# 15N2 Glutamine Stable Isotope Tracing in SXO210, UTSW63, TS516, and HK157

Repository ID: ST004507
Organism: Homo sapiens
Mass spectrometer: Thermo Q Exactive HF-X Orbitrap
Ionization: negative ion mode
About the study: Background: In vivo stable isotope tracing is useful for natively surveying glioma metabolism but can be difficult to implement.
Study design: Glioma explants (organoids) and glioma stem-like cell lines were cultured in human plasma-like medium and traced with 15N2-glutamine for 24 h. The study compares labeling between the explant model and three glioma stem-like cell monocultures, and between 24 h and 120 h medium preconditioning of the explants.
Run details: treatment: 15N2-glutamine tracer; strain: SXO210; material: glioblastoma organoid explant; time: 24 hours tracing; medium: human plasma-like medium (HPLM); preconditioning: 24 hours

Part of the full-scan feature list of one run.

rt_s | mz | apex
616 | 155.002 | 4.4e6
616 | 165.016 | 8.6e5
618 | 94.981 | 1.6e6
621 | 172.958 | 2.9e6
621 | 96.970 | 2.0e6
628 | 119.035 | 8.8e6
628 | 172.958 | 2.5e6
628 | 101.061 | 2.4e6
628 | 106.041 | 8.2e5
631 | 121.029 | 1.6e7
633 | 165.019 | 7.5e7
634 | 172.958 | 2.3e6
635 | 119.035 | 1.1e7
635 | 155.002 | 4.5e6
638 | 96.960 | 7.1e6
638 | 165.022 | 9.6e5
640 | 121.029 | 1.9e7
640 | 96.960 | 8.7e6
641 | 155.002 | 4.1e6
641 | 94.981 | 1.8e6
641 | 165.058 | 7.6e5
642 | 119.035 | 7.6e6
642 | 106.041 | 8.9e5
643 | 96.960 | 4.2e6
645 | 172.958 | 2.6e6
646 | 165.019 | 7.6e7
648 | 96.970 | 1.2e6
653 | 165.058 | 8.0e5
654 | 106.041 | 8.7e5
663 | 165.058 | 8.2e5
665 | 119.035 | 1.1e7
665 | 101.061 | 2.2e6
665 | 172.958 | 2.1e6
668 | 172.958 | 2.4e6
668 | 164.980 | 8.7e5
669 | 121.029 | 1.9e7
669 | 96.970 | 1.5e6
669 | 232.924 | 8.3e5
672 | 101.061 | 2.1e6
672 | 122.033 | 1.0e6
